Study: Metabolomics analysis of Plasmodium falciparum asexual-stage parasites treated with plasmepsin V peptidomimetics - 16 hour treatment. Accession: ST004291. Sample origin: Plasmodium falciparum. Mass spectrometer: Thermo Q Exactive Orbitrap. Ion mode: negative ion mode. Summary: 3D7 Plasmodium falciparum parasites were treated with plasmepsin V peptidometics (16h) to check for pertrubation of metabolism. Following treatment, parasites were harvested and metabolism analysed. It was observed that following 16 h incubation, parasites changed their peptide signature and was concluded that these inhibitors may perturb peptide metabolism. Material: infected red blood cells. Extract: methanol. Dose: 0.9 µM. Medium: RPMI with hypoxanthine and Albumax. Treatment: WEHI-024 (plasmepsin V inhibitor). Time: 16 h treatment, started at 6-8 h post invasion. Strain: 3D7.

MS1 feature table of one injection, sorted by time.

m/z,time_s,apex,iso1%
579.028,1191,1.1e5,18
184.968,1191,8.7e4,-
136.962,1191,6.6e4,-
172.958,1194,7.4e4,-
489.305,1195,1.0e5,-
100.986,1201,2.0e5,-
569.266,1208,5.0e4,-
96.960,1212,2.7e5,-
258.893,1212,6.6e4,-
360.972,1215,6.4e4,-
152.927,1216,2.5e5,-
192.920,1220,1.7e5,-
90.971,1222,2.4e5,-
90.972,1235,2.6e5,-
417.236,1237,9.9e4,19
88.988,1237,7.2e4,-
90.971,1238,2.7e5,-
320.063,1241,9.8e4,14
90.971,1245,2.8e5,-
136.949,1250,4.8e4,-
246.942,1251,9.7e4,-
262.907,1262,4.7e4,-
88.988,1266,5.6e4,-
222.915,1272,2.0e5,-
226.886,1278,4.6e4,-
249.146,1279,7.7e4,15
196.976,1288,5.7e4,-
306.168,1293,5.9e4,-
188.955,1296,6.0e4,-
256.891,1302,2.0e5,-
272.864,1302,5.2e4,-
226.896,1307,7.1e4,-
340.841,1313,6.2e4,-
370.970,1318,5.2e4,-
398.825,1319,1.1e5,-
267.007,1320,6.8e4,-
489.305,1320,5.8e4,23
317.874,1321,6.9e4,-
171.075,1321,5.6e4,-
271.023,1322,1.2e5,4
